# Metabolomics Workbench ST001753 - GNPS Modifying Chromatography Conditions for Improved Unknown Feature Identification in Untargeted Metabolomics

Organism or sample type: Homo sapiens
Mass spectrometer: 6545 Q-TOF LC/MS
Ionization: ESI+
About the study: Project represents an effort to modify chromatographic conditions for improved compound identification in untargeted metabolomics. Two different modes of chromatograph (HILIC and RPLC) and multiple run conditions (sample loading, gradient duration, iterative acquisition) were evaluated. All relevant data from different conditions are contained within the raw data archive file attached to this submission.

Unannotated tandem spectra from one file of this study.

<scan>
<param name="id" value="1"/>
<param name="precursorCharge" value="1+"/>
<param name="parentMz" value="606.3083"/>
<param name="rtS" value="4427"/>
<moz>100.1106 104.1065 164.9899 184.0724 240.0958 274.1851 303.0798 310.0974 321.2149 388.1431 445.2022 457.1992 560.2996 606.3075</moz>
<intensity>6 59 5 8 5 8 4 5 5 9 4 7 18 100</intensity>
</scan>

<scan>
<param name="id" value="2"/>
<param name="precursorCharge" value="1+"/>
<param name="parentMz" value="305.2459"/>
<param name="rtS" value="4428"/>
<moz>57.0692 67.0549 69.0702 81.0701 85.1011 91.0537 93.0702 95.0850 107.0856 109.1014 121.1018 135.1167 184.0735 305.2437</moz>
<intensity>44 53 84 53 46 60 100 71 78 39 52 83 38 82</intensity>
</scan>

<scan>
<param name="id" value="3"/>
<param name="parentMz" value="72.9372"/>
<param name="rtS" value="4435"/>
<moz>41.0130 42.0337 43.0190 44.0500 44.9976 55.0534 55.2853 55.9347 56.0485 57.0559 58.0414 72.9371</moz>
<intensity>8 9 5 44 20 12 4 81 20 9 16 100</intensity>
</scan>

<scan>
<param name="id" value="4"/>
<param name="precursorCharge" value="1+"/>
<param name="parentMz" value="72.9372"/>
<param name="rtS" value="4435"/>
<moz>42.0339 44.0501 55.9344 72.9367</moz>
<intensity>19 43 100 65</intensity>
</scan>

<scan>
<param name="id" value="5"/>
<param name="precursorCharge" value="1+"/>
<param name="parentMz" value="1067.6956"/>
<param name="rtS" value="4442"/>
<moz>86.0980 104.1070 105.1099 485.2623 486.2675 522.3507 544.3364 545.3394 546.3426 547.3469 1065.6747 1067.6907</moz>
<intensity>1 17 3 3 2 4 18 18 10 1 3 100</intensity>
</scan>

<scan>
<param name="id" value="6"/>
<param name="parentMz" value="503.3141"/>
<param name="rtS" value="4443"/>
<moz>86.0970 120.9652 164.0043 279.1577 283.1871 340.2866 442.2419 459.2479 460.1659 460.2508 461.2548 468.3651</moz>
<intensity>12 13 6 6 10 6 16 8 4 100 8 4</intensity>
</scan>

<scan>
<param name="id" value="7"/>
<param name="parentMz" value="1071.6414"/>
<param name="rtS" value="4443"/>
<moz>104.1069 105.1094 184.0728 504.3452 522.3543 523.3578 524.3561 544.3359 1043.6978 1044.7014 1045.7026</moz>
<intensity>100 6 14 5 64 21 6 34 10 16 12</intensity>
</scan>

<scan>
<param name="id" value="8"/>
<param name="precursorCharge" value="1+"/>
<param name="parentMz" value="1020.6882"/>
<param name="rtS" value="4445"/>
<moz>100.1136 104.1051 184.0727 497.3511 504.3337 522.3519 540.3613 541.3594 544.3380 545.3508 600.4431 601.4457 995.5081 1020.6965</moz>
<intensity>13 22 10 8 14 23 8 31 78 8 14 11 9 100</intensity>
</scan>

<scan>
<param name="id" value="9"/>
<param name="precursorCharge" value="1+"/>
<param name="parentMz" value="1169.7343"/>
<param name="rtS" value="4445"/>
<moz>86.0973 147.0763 416.2134 417.2123 465.3177 504.3414 522.3448 523.3493 544.3256 545.6405 648.3817 751.3402 1137.6278 1169.7275</moz>
<intensity>6 12 6 6 20 14 13 6 20 9 43 10 6 100</intensity>
</scan>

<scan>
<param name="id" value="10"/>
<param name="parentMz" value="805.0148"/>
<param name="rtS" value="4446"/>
<moz>104.1068 485.2599 544.3358 545.3400</moz>
<intensity>37 9 100 17</intensity>
</scan>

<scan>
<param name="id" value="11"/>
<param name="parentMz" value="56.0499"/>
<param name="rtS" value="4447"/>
<moz>41.0265 56.0502</moz>
<intensity>36 100</intensity>
</scan>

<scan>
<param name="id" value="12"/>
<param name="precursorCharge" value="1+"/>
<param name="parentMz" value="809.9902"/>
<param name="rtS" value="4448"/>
<moz>104.1066 105.1111 184.0721 504.3460 522.3526 523.3585 679.3735 809.9832</moz>
<intensity>91 4 16 8 100 29 19 4</intensity>
</scan>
